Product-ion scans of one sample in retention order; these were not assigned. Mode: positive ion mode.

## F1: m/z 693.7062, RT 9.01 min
large:
223.068,307.223,325.235,355.069,369.355,371.104,429.095,445.121,658.603,693.700

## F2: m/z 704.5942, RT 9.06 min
large:
369.354,704.594
small:
135.115,175.149,283.203,287.278,301.218,367.336,669.549,669.578

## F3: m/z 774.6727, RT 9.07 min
large:
295.105,297.094,774.673
small:
88.114,221.080,221.092,222.093,223.081,369.119,756.545

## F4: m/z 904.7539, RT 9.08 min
large:
577.517,631.492,904.752
small:
88.112,293.208,605.478,869.703,869.740,887.573,887.717

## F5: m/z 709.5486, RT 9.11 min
large:
709.549
small:
646.650

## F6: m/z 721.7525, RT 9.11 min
large:
59.063,370.357,580.537,721.742
small:
88.113,314.147,424.391

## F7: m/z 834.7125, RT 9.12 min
large:
221.085,355.074,356.071,357.065,431.099,523.474,561.463,817.692,834.713
small:
343.009

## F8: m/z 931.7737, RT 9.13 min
large:
604.536,632.466,634.522,931.781
small:
578.511,629.471,631.484,632.532,640.528,914.777

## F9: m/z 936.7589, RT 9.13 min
large:
575.503,936.751
small:
601.527,621.485,639.485,901.693,901.725,901.753,901.790,919.725

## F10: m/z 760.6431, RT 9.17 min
large:
184.073,760.640
small:
185.075,371.104,439.377,461.365,463.380,465.391,543.467,601.513

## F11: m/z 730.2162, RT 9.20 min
large:
223.066,281.051,297.085,341.011,355.068,369.352,371.103,429.092,445.121,730.220

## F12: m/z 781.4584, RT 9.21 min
large:
746.627,781.453
small:
88.114,257.113,521.469,549.461,549.485,550.484,550.508,746.222

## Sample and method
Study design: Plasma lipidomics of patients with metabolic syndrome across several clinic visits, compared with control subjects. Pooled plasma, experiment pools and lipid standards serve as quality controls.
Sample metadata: run type: pooled QC
Study: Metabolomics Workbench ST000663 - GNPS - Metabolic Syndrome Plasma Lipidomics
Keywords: Metabolomics Workbench, ST000663, MS analysis
